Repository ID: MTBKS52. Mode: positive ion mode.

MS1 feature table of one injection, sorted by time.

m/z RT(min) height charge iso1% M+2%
111.524 12.00 3.3e1 - - -
597.301 12.00 3.0e1 - - -
572.444 12.00 2.8e1 - - -
580.305 12.00 2.5e1 - - -
102.094 12.00 9.1e0 - - -
415.321 12.01 4.3e1 - - -
100.511 12.01 4.1e1 - - -
437.370 12.01 1.4e1 - - -
241.888 12.02 2.0e1 - - -
503.361 12.02 1.2e1 - - -
128.955 12.02 1.7e1 - - -
433.246 12.03 5.5e1 - - -
411.361 12.03 3.3e1 - - -
597.314 12.03 3.1e1 - - -
394.362 12.03 2.9e1 - - -
276.638 12.03 9.1e0 - - -
277.185 12.04 3.3e1 - - -
425.369 12.04 1.7e1 - - -
112.521 12.05 2.0e1 - - -
511.388 12.05 1.5e1 - - -
117.964 12.05 8.3e0 - - -
349.304 12.06 4.8e1 - - -
459.339 12.06 2.8e1 - - -
101.072 12.07 1.0e1 - - -
533.388 12.08 2.1e1 - - -
507.279 12.08 1.5e1 - - -
139.996 12.08 3.5e1 - - -
224.001 12.09 1.1e1 - - -
305.278 12.10 1.7e1 - - -
100.018 12.10 1.7e1 - - -
144.982 12.10 8.1e0 - - -
141.001 12.11 2.1e1 - - -
438.386 12.11 1.8e1 - - -
100.014 12.11 1.5e1 - - -
512.409 12.11 1.5e1 - - -
511.382 12.11 1.2e1 - - -
468.394 12.12 3.0e1 - - -
399.259 12.12 1.3e1 - - -
576.404 12.12 1.1e1 - - -
664.464 12.12 8.1e0 - - -
371.287 12.13 4.9e1 - - -
113.020 12.13 2.5e1 - - -
367.328 12.13 1.9e1 - - -
358.271 12.13 1.7e1 - - -
262.150 12.13 1.3e1 - - -
292.268 12.13 1.2e1 - - -
117.966 12.13 9.3e0 - - -
158.967 12.14 2.9e1 - - -
467.364 12.14 2.4e1 - - -
349.304 12.15 4.6e1 - - -
532.397 12.15 1.8e1 - - -
295.237 12.15 1.0e1 - - -
142.992 12.17 8.1e0 - - -
436.284 12.18 1.6e1 - - -
411.371 12.19 2.2e1 - - -
441.364 12.19 2.0e1 - - -
115.971 12.19 2.8e1 - - -
381.350 12.19 2.2e1 - - -
138.981 12.20 1.0e1 - - -
102.094 12.21 1.3e1 - - -
101.512 12.21 1.1e1 - - -
487.169 12.21 8.1e0 - - -
143.966 12.22 3.5e1 - - -
393.326 12.22 2.0e1 - - -
489.156 12.22 9.1e0 - - -
139.992 12.23 4.8e1 - - -
459.333 12.23 2.3e1 - - -
335.273 12.26 5.2e1 - - -
580.326 12.26 1.3e1 - - -
201.019 12.26 1.3e1 - - -
137.971 12.26 1.0e1 - - -
350.335 12.27 1.9e1 - - -
444.351 12.28 8.2e0 - - -
579.299 12.29 4.6e1 - - -
101.077 12.29 1.3e1 - - -
130.971 12.29 1.0e1 - - -
100.014 12.29 9.1e0 - - -
579.309 12.30 5.0e1 - - -
349.307 12.30 2.2e1 - - -
100.019 12.30 1.5e1 - - -
115.971 12.31 2.2e1 - - -
488.366 12.31 1.2e1 - - -
184.993 12.32 3.5e1 - - -
145.962 12.32 1.4e1 - - -
512.425 12.32 1.2e1 - - -
140.997 12.33 2.4e1 - - -
128.958 12.34 1.6e1 - - -
532.400 12.34 1.0e1 - - -
424.365 12.34 9.1e0 - - -
139.991 12.35 4.1e1 - - -
480.315 12.36 4.1e1 - - -
111.525 12.36 3.4e1 - - -
434.243 12.36 1.0e1 - - -
556.448 12.37 2.3e1 - - -
263.244 12.38 9.1e0 - - -
143.965 12.39 3.2e1 - - -
481.321 12.39 1.5e1 - - -
186.982 12.40 2.5e1 - - -
111.982 12.40 1.4e1 - - -
144.991 12.40 9.2e0 - - -
101.509 12.41 1.0e1 - - -
313.908 12.41 8.7e0 - - -
524.360 12.43 2.7e1 - - -
335.272 12.44 2.9e1 - - -
158.970 12.44 2.2e1 - - -
349.297 12.44 1.2e1 - - -
117.965 12.44 9.1e0 - - -
102.095 12.44 8.1e0 - - -
289.647 12.45 8.1e0 - - -
556.461 12.46 3.9e1 - - -
243.893 12.46 1.5e1 - - -
556.450 12.46 3.4e1 - - -
112.522 12.46 2.1e1 - - -
600.483 12.46 1.7e1 - - -
561.408 12.46 1.6e1 - - -
100.016 12.46 1.4e1 - - -
468.389 12.47 2.0e1 - - -
355.283 12.47 9.1e0 - - -
480.321 12.48 3.6e1 1 31 -
340.358 12.49 2.6e1 - - -
141.002 12.50 2.8e1 - - -
512.428 12.51 4.1e1 - - -
182.996 12.52 2.1e1 - - -
241.890 12.52 1.9e1 - - -
433.250 12.52 1.8e1 - - -
115.970 12.53 2.8e1 - - -
128.959 12.53 1.5e1 - - -
341.370 12.53 1.1e1 - - -
149.031 12.54 2.7e1 - - -
473.363 12.55 3.8e1 - - -
101.017 12.55 9.2e0 - - -
184.992 12.56 4.6e1 - - -
141.966 12.57 5.5e1 - - -
117.961 12.57 1.0e1 - - -
143.965 12.57 3.9e1 - - -
130.975 12.58 1.0e1 - - -
517.375 12.59 2.6e1 - - -
340.365 12.60 3.3e1 - - -
102.096 12.60 1.0e1 - - -
243.898 12.61 1.5e1 - - -
111.524 12.62 4.3e1 - - -
182.977 12.62 3.5e1 - - -
415.240 12.62 8.9e0 - - -
512.428 12.63 4.3e1 - - -
557.463 12.63 1.4e1 - - -
142.962 12.63 8.3e0 - - -
102.131 12.64 1.1e1 - - -
429.322 12.65 5.5e1 - - -
509.295 12.65 3.1e1 - - -
112.521 12.65 2.3e1 - - -
149.027 12.65 2.0e1 - - -
165.992 12.65 1.8e1 - - -
482.418 12.65 1.6e1 - - -
142.992 12.66 1.4e1 - - -
117.965 12.66 9.1e0 - - -
468.400 12.67 5.2e1 - - -
143.968 12.67 3.2e1 - - -
113.969 12.67 3.1e1 - - -
178.999 12.67 8.1e0 - - -
473.350 12.68 5.5e1 - - -
182.968 12.68 2.8e1 - - -
473.356 12.68 4.8e1 - - -
469.394 12.68 1.3e1 - - -
531.269 12.70 1.7e1 - - -
141.966 12.71 5.6e1 - - -
491.285 12.71 3.2e1 - - -
438.389 12.71 1.9e1 - - -
184.993 12.72 4.2e1 - - -
182.974 12.73 3.5e1 - - -
338.294 12.74 3.7e1 - - -
112.523 12.74 2.5e1 - - -
517.381 12.74 1.7e1 - - -
482.414 12.74 1.1e1 - - -
513.429 12.74 1.8e1 - - -
223.995 12.75 2.3e1 - - -
510.313 12.75 1.6e1 - - -
154.971 12.75 1.4e1 - - -
101.509 12.75 1.2e1 - - -
563.209 12.75 1.2e1 - - -
340.371 12.76 3.8e1 - - -
512.427 12.76 2.8e1 - - -
243.889 12.76 2.0e1 - - -
124.965 12.76 9.1e0 - - -
567.210 12.76 8.1e0 - - -
335.278 12.77 1.9e1 - - -
341.367 12.77 1.3e1 - - -
157.004 12.77 8.1e0 - - -
509.299 12.78 4.8e1 - - -
363.320 12.78 2.1e1 - - -
101.072 12.78 1.4e1 - - -
178.996 12.78 1.1e1 - - -
385.302 12.79 3.8e1 - - -
424.371 12.79 2.9e1 - - -
145.959 12.79 1.8e1 - - -
144.989 12.79 1.3e1 - - -
153.965 12.79 9.1e0 - - -
158.973 12.81 2.2e1 - - -
335.272 12.83 2.1e1 - - -
433.242 12.83 1.3e1 - - -
223.994 12.84 1.9e1 - - -
341.270 12.84 1.4e1 - - -
111.973 12.85 9.1e0 - - -
408.373 12.85 2.6e1 - - -
394.363 12.85 2.1e1 - - -
473.167 12.85 8.1e0 - - -
363.319 12.86 3.4e1 - - -
140.997 12.86 3.1e1 - - -
100.015 12.86 1.7e1 - - -
468.396 12.87 2.6e1 - - -
313.916 12.87 1.2e1 - - -
184.991 12.88 4.3e1 - - -
335.262 12.88 1.9e1 - - -
489.278 12.88 1.2e1 - - -
137.971 12.89 1.1e1 - - -
241.893 12.90 1.9e1 - - -
145.958 12.90 1.7e1 - - -
531.273 12.90 1.2e1 - - -
588.377 12.90 1.7e1 - - -
138.986 12.91 1.3e1 - - -
509.293 12.93 3.2e1 - - -
158.965 12.93 1.9e1 - - -
128.956 12.93 1.8e1 - - -
386.298 12.93 1.7e1 - - -
256.917 12.93 8.1e0 - - -
182.974 12.94 3.4e1 - - -
473.349 12.94 2.4e1 - - -
319.297 12.94 1.0e1 - - -
658.526 12.94 9.4e0 - - -
660.375 12.94 9.1e0 - - -
143.967 12.95 4.0e1 - - -
563.212 12.95 8.1e0 - - -
335.277 12.96 2.5e1 - - -
531.285 12.97 1.0e1 - - -
158.970 12.98 1.6e1 - - -
141.962 12.99 3.8e1 - - -
509.301 12.99 3.2e1 - - -
165.990 12.99 2.5e1 - - -
424.376 12.99 1.9e1 - - -
128.955 13.01 1.1e1 - - -
115.971 13.01 3.4e1 - - -
284.921 13.01 1.2e1 - - -
873.532 13.02 3.5e1 - - -
457.247 13.02 2.2e1 - - -
466.722 13.02 1.2e1 - - -
711.485 13.03 4.5e1 - - -
493.170 13.03 1.1e1 - - -
927.463 13.03 1.0e1 - - -
112.522 13.04 3.1e1 - - -
874.551 13.04 2.3e1 - - -
468.404 13.04 2.0e1 - - -
712.470 13.04 1.4e1 - - -
588.348 13.04 1.1e1 - - -
465.231 13.05 4.2e1 - - -
890.570 13.05 2.9e1 - - -
549.423 13.05 2.7e1 - - -
493.179 13.05 2.2e1 - - -
465.742 13.05 1.9e1 - - -
614.485 13.05 1.6e1 - - -
693.470 13.05 1.4e1 - - -
182.972 13.06 3.9e1 - - -
241.895 13.06 1.7e1 - - -
353.277 13.06 1.6e1 - - -
433.245 13.06 8.1e0 - - -
256.928 13.06 8.1e0 - - -
111.525 13.07 4.3e1 - - -
385.298 13.07 2.7e1 - - -
158.972 13.07 2.3e1 - - -
711.476 13.08 4.6e1 - - -
100.015 13.08 1.3e1 - - -
101.017 13.08 1.1e1 - - -
895.514 13.09 2.1e1 - - -
196.001 13.09 8.1e0 - - -
549.440 13.10 2.7e1 - - -
874.527 13.10 1.6e1 - - -
102.130 13.10 9.3e0 - - -
350.350 13.10 9.1e0 - - -
144.994 13.10 9.1e0 - - -
590.423 13.10 9.1e0 - - -
491.183 13.11 3.6e1 - - -
101.512 13.11 9.1e0 - - -
435.261 13.12 5.7e1 - - -
111.523 13.12 4.4e1 - - -
896.511 13.12 1.1e1 - - -
241.890 13.12 2.1e1 - - -
223.995 13.13 2.1e1 - - -
245.233 13.14 1.5e1 - - -
140.962 13.14 1.4e1 - - -
526.438 13.16 3.3e1 - - -
243.895 13.16 2.9e1 - - -
124.965 13.16 1.1e1 - - -
143.967 13.17 4.5e1 - - -
269.181 13.17 9.1e0 - - -
435.261 13.18 4.2e1 - - -
457.240 13.18 2.5e1 - - -
575.428 13.18 1.5e1 - - -
142.993 13.18 1.2e1 - - -
245.892 13.18 1.1e1 - - -
338.281 13.18 4.4e1 - - -
101.076 13.18 1.9e1 - - -
184.994 13.19 4.5e1 - - -
100.016 13.19 1.1e1 - - -
102.097 13.20 1.1e1 - - -
869.487 13.20 1.1e1 - - -
685.109 13.20 9.9e0 - - -
111.977 13.21 8.1e0 - - -
223.999 13.23 2.1e1 - - -
113.968 13.23 2.1e1 - - -
156.997 13.23 1.3e1 - - -
186.991 13.23 1.9e1 - - -
117.964 13.23 1.4e1 - - -
987.537 13.23 1.3e1 - - -
290.619 13.24 2.9e1 - - -
115.968 13.24 2.5e1 - - -
141.988 13.25 3.7e1 - - -
145.961 13.25 1.9e1 - - -
436.272 13.25 1.5e1 - - -
302.988 13.26 5.3e1 - - -
917.537 13.26 4.1e1 - - -
532.384 13.26 1.3e1 - - -
493.176 13.26 1.0e1 - - -
531.396 13.27 1.8e1 - - -
102.133 13.27 1.1e1 - - -
183.970 13.27 8.1e0 - - -
467.284 13.28 1.4e1 - - -
338.286 13.28 4.9e1 1 26 -
115.972 13.28 2.8e1 - - -
639.135 13.28 2.2e1 - - -
101.510 13.28 1.2e1 - - -
137.964 13.28 1.1e1 - - -
149.036 13.28 9.3e0 - - -
713.194 13.28 8.1e0 - - -
565.215 13.29 9.1e0 - - -
143.968 13.30 4.6e1 - - -
918.534 13.30 2.5e1 - - -
537.205 13.31 4.1e1 - - -
966.573 13.31 3.6e1 - - -
521.244 13.31 8.1e0 - - -
270.607 13.33 1.6e1 - - -
570.466 13.33 1.5e1 - - -
418.258 13.33 1.2e1 - - -
474.291 13.33 9.1e0 - - -
917.526 13.34 3.6e1 - - -
536.198 13.34 2.4e1 - - -
141.961 13.34 2.3e1 - - -
114.019 13.34 8.6e0 - - -
540.204 13.34 2.9e1 - - -
141.001 13.34 2.7e1 - - -
113.972 13.34 2.5e1 - - -
304.985 13.34 2.3e1 - - -
300.985 13.34 2.2e1 - - -
967.551 13.34 1.1e1 - - -
270.104 13.35 4.9e1 - - -
965.545 13.35 4.8e1 - - -
395.089 13.35 8.1e0 - - -
511.230 13.36 1.9e1 - - -
448.267 13.37 4.5e1 - - -
186.986 13.37 3.0e1 - - -
1021.456 13.37 1.5e1 - - -
640.140 13.37 9.1e0 - - -
290.615 13.38 4.1e1 - - -
142.999 13.38 1.4e1 - - -
524.392 13.38 9.1e0 - - -
541.202 13.39 5.0e1 - - -
538.197 13.39 1.7e1 - - -
302.988 13.39 5.0e1 - - -
111.525 13.39 4.2e1 - - -
487.363 13.39 3.1e1 - - -
336.340 13.39 2.2e1 - - -
271.597 13.39 9.1e0 - - -
528.326 13.39 8.1e0 - - -
272.104 13.39 8.1e0 - - -
917.544 13.40 2.7e1 - - -
270.602 13.40 1.7e1 - - -
465.409 13.41 1.1e1 - - -
918.523 13.42 1.3e1 - - -
141.969 13.43 5.0e1 - - -
139.997 13.43 4.5e1 - - -
443.346 13.43 2.7e1 - - -
506.273 13.43 2.7e1 - - -
182.972 13.44 3.0e1 - - -
113.965 13.44 1.8e1 - - -
138.986 13.44 8.6e0 - - -
101.512 13.45 1.1e1 - - -
680.153 13.45 8.1e0 - - -
473.276 13.46 2.3e1 - - -
101.074 13.46 1.9e1 - - -
178.996 13.46 8.1e0 - - -
491.294 13.47 2.9e1 1 45 -
256.928 13.47 9.1e0 - - -
102.094 13.47 9.0e0 - - -
579.198 13.48 9.1e0 - - -
537.209 13.49 3.2e1 - - -
155.014 13.49 1.6e1 - - -
101.013 13.49 1.4e1 - - -
562.324 13.49 1.0e1 - - -
113.970 13.50 2.1e1 - - -
143.963 13.53 4.1e1 - - -
493.168 13.53 1.0e1 - - -
101.016 13.53 9.1e0 - - -
284.930 13.53 8.8e0 - - -
